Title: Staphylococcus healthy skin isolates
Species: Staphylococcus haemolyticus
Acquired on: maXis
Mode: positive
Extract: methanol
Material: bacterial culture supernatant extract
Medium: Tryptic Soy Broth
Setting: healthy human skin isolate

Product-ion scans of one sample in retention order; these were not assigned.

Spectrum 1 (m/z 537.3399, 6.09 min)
strong (>30%): 537.342
medium (5-30%): 173.105 517.173 279.237 312.198 251.937 377.182 287.141 239.139 534.390 341.006 425.163 244.132 307.040 514.919 234.171 380.019 236.989

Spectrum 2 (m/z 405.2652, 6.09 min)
strong (>30%): 405.263
medium (5-30%): 197.129 343.214 228.081 178.959 234.042 272.153 287.085 383.100
weak (<5%): 351.965

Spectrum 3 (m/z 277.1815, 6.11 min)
strong (>30%): 277.183 235.171
medium (5-30%): 235.124 206.981 183.119 218.111 222.123 159.081 203.108 221.111 219.118 181.025 222.143 177.131 212.856 176.126 234.750

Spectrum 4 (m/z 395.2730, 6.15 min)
strong (>30%): 395.270
medium (5-30%): 167.116 101.059 229.145 309.167 371.195 227.986 379.313 164.925
weak (<5%): 265.178

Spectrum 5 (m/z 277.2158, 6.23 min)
strong (>30%): 277.212
medium (5-30%): 259.093 248.083 210.024 275.265 191.088 173.883

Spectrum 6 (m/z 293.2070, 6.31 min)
strong (>30%): 256.050 271.045 80.949 233.132 275.055 266.859 265.214 291.190

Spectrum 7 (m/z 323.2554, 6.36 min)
strong (>30%): 323.253
medium (5-30%): 307.175 312.718 299.132

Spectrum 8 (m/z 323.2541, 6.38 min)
strong (>30%): 317.077 307.047 299.088

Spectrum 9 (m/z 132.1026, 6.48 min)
strong (>30%): 86.096 132.100
medium (5-30%): 86.021
weak (<5%): 87.445

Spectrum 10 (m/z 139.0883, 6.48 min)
strong (>30%): 139.088
medium (5-30%): 96.045

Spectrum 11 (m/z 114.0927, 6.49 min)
strong (>30%): 114.094
medium (5-30%): 102.480

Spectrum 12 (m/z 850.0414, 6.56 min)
strong (>30%): 808.000 850.045
medium (5-30%): 809.012 431.948 807.873 248.921 732.376 655.997 397.013 420.993 562.964 657.962 256.981 620.737 694.002 339.952 259.066 848.358

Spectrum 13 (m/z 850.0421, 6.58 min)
strong (>30%): 808.008 321.243
medium (5-30%): 675.978 809.019 553.274 734.014 248.914 360.197 464.933 247.934 343.132 565.250 550.270 677.016 551.265 250.904 537.268 693.995

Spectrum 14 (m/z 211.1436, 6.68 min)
strong (>30%): 211.147
medium (5-30%): 127.087 86.096 183.157 168.111 165.954 167.156

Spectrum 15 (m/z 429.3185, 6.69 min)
strong (>30%): 429.321
medium (5-30%): 215.138 164.911 300.247 235.117 348.974 132.099 343.228 208.849 220.112 279.184 150.118 383.040 273.814 167.086 267.296

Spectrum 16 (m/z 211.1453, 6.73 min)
strong (>30%): 211.148
medium (5-30%): 98.062 194.077
weak (<5%): 200.881 168.091 149.058 183.141

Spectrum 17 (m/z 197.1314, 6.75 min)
strong (>30%): 169.139 182.112

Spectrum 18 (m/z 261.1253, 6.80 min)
strong (>30%): 261.122 120.064
medium (5-30%): 98.057 233.127 219.036 259.235 245.224

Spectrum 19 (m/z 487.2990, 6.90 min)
strong (>30%): 431.231 375.173 263.048 319.106
medium (5-30%): 432.212 376.171 432.235 375.120 320.104 264.051 433.218 431.143
weak (<5%): 449.182 376.132 431.109 262.981 185.085 167.036

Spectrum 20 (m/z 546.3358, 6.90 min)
strong (>30%): 487.300 375.173 376.187 319.112
medium (5-30%): 488.300 263.044 431.234 264.048 272.951 423.149 528.468 377.151 487.221 273.147 243.089 377.188 375.107 540.267

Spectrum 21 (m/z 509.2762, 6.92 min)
strong (>30%): 509.270
medium (5-30%): 327.183 268.996 117.088 377.161 246.054
weak (<5%): 507.300 288.859 272.981 453.206 265.135 316.825 455.218 323.903 319.098

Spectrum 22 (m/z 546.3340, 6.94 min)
strong (>30%): 375.178 487.303 488.304 431.232 263.039 376.179 319.112
medium (5-30%): 244.066 488.225 544.247 393.159 432.242 225.949 487.190 321.101 394.167 349.045 529.186

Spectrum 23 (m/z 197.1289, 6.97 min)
strong (>30%): 197.131
medium (5-30%): 169.133 179.079 91.056

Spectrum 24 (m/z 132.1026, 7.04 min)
strong (>30%): 132.102 86.094

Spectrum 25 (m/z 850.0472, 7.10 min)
strong (>30%): 808.000
medium (5-30%): 809.020 299.932 563.968 230.106 359.941 197.123 432.921 248.880 516.907 371.252 632.426 391.927 493.090 561.984 807.881 656.201 451.934

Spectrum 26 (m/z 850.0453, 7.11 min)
strong (>30%): 807.998 809.001
medium (5-30%): 543.965 675.975 317.945 431.939 228.903 294.973 177.054 291.922 227.935 245.938 356.931 299.920 819.459 463.006 350.965 824.159

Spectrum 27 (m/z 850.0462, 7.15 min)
strong (>30%): 807.996 850.042
medium (5-30%): 400.955 349.262 320.920 255.970 675.993 389.008 686.161 809.008 431.937 640.875 543.968 785.962 369.963 563.968 565.945 228.912

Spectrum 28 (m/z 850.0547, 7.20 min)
strong (>30%): 807.996 850.047 809.019 808.034 675.988 519.253
medium (5-30%): 753.011 353.258 245.932 420.231 248.917 254.832 315.964 205.198 592.030 523.959 450.929 583.980

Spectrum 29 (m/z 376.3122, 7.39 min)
strong (>30%): 376.314
medium (5-30%): 113.056 111.119 258.810
weak (<5%): 230.134

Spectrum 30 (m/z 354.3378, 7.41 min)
strong (>30%): 331.302 319.288 337.325 336.318 193.163 177.156 95.085 320.308 228.177 165.162 338.310 207.171
medium (5-30%): 143.092 213.185 217.163 136.122 125.104 147.079

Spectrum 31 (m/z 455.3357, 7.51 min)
strong (>30%): 455.342
medium (5-30%): 239.235 319.162 431.164 323.026 297.870 231.004
weak (<5%): 396.986 453.328 453.531

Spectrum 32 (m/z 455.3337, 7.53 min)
strong (>30%): 275.195 284.038 413.044 419.332 164.928 196.961 453.273 413.251 342.031

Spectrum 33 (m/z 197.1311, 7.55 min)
strong (>30%): 197.131
medium (5-30%): 169.136 141.132 190.996
weak (<5%): 190.934

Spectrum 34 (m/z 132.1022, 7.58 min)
strong (>30%): 132.104 86.096
medium (5-30%): 87.103 121.969

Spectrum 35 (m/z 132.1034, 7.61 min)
strong (>30%): 132.102
medium (5-30%): 86.098 86.086 121.970

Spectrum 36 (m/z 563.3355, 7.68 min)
strong (>30%): 563.330
medium (5-30%): 269.037 176.991 344.249 233.111 561.212 369.348 307.185 292.235 506.342 206.897 376.064 315.196
weak (<5%): 530.924 545.404 315.021 560.133 560.035

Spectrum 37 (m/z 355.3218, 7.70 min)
strong (>30%): 331.299 99.062 355.320 193.194 353.261
medium (5-30%): 320.267 313.285 117.076 350.327 113.081 151.150 301.223 200.881 335.295 336.171 97.013 332.296 175.153

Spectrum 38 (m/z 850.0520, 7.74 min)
strong (>30%): 807.996
medium (5-30%): 809.058 850.043 431.934 809.003 121.103 808.860 389.069 807.888 299.941 339.955 166.037 337.216 265.003 493.435 494.232 569.084 812.278

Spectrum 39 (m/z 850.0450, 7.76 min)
strong (>30%): 807.997 850.055
medium (5-30%): 809.002 359.927 807.899 321.374 246.929 807.865 543.960 296.238 656.003 267.011 245.934 171.073 408.986 413.025 439.180 306.149

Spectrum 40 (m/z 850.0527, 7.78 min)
strong (>30%): 807.995
medium (5-30%): 850.057 809.017 199.987 709.097 675.976 584.951 807.826 276.996 451.959 206.959 324.921 807.880 499.086 299.922 543.975 413.721 328.977

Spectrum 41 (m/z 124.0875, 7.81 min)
strong (>30%): 124.087
weak (<5%): 117.956

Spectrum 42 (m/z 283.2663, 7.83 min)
strong (>30%): 283.267 224.093 265.254 102.089 266.244 247.233 163.143 227.988

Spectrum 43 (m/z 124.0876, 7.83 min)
strong (>30%): 124.089
medium (5-30%): 123.099

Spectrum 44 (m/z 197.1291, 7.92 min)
strong (>30%): 197.125
medium (5-30%): 81.043 137.128 169.161 82.939

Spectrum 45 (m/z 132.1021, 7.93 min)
strong (>30%): 132.106 86.096

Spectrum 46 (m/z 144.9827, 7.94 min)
strong (>30%): 121.965 144.983

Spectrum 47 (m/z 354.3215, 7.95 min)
strong (>30%): 354.324 331.303 313.297
medium (5-30%): 329.291 99.055 237.099 121.071 349.318 332.284 213.140 331.033 258.828 141.166 107.056 206.093 237.128 332.323 333.318

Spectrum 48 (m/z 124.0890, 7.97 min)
strong (>30%): 124.087
medium (5-30%): 115.955 83.311

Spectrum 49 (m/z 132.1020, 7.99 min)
strong (>30%): 132.104
medium (5-30%): 86.095 121.967

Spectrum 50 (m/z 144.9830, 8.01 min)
strong (>30%): 144.985 121.968
medium (5-30%): 131.959 123.965 103.973 122.975

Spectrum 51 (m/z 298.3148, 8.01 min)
strong (>30%): 298.312
medium (5-30%): 221.196 257.254 184.882

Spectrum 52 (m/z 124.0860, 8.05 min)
strong (>30%): 124.086
medium (5-30%): 124.036 123.092
weak (<5%): 123.177 123.757

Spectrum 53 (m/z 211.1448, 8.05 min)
strong (>30%): 211.148
medium (5-30%): 167.169 166.131 152.090 98.067 194.117 167.069
weak (<5%): 169.070 204.198

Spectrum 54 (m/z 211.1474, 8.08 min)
strong (>30%): 154.072 168.090 153.090 195.120

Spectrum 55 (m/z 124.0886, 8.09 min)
strong (>30%): 124.087
medium (5-30%): 116.971
weak (<5%): 101.071

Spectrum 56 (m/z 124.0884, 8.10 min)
strong (>30%): 124.088
medium (5-30%): 104.694
weak (<5%): 117.675 93.001

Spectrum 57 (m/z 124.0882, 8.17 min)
strong (>30%): 124.088
medium (5-30%): 123.967 124.036
weak (<5%): 124.146

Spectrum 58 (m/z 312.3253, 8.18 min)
strong (>30%): 274.867 88.076 270.258 123.114 270.282 299.260 223.205 280.935 241.116

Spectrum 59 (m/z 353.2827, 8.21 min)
strong (>30%): 351.254 195.098 205.157 347.230 271.086 295.161 219.097 332.298 107.078 223.050 351.287 335.279

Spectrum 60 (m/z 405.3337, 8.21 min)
strong (>30%): 108.046 185.164 362.195 116.899 238.139 206.884 349.183

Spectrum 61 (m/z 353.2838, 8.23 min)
strong (>30%): 331.279 335.064 331.300 284.819 176.066 351.320 295.277 306.170 349.321
medium (5-30%): 247.837

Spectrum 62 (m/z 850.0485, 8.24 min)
strong (>30%): 808.002 850.058
medium (5-30%): 411.947 359.946 461.373 808.981 695.982 847.515 553.436 809.019 299.916 247.939 187.947 543.969 810.010 454.932 595.436 676.002

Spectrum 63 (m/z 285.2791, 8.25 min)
strong (>30%): 285.282
medium (5-30%): 187.145 85.095
weak (<5%): 226.022 121.103 243.135 251.879 257.239 267.287

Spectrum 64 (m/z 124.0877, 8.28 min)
strong (>30%): 124.088
medium (5-30%): 123.073
weak (<5%): 124.046 123.957

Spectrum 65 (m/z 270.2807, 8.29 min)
strong (>30%): 270.283
medium (5-30%): 211.140 190.004

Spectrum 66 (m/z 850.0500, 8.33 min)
strong (>30%): 808.006 675.994 808.980
medium (5-30%): 299.919 655.976 319.935 491.410 246.925 469.284 523.940 563.907 451.974 237.979 229.052 544.969 810.038 357.885 411.952

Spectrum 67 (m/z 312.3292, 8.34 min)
strong (>30%): 99.054 237.116 213.184 251.025 195.091 270.829 268.302
medium (5-30%): 296.991

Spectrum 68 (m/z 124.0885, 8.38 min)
strong (>30%): 124.088
weak (<5%): 97.334 106.069

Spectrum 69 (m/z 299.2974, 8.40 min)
strong (>30%): 299.294
medium (5-30%): 243.233 209.193 139.111 101.021 134.039 140.909 238.119 85.098 160.914 261.244 99.096 259.255 276.256 103.081 201.166 252.860 257.246

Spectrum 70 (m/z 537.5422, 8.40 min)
strong (>30%): 282.273
medium (5-30%): 283.276 281.287 299.292 300.291 284.285
weak (<5%): 518.374 399.750 282.179 198.858 299.261 421.857 474.408 503.080

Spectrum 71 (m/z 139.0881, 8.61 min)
strong (>30%): 121.080 84.059

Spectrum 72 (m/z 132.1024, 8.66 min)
strong (>30%): 132.100
medium (5-30%): 121.962 87.099 86.091

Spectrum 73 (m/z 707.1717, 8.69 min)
strong (>30%): 707.168
medium (5-30%): 374.107 371.106 225.044 372.108 430.101 448.135 224.065 446.126 356.060 223.049 671.140 317.094 373.103 453.722 443.232 297.094 267.006

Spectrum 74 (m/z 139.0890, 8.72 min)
strong (>30%): 139.091
medium (5-30%): 121.080
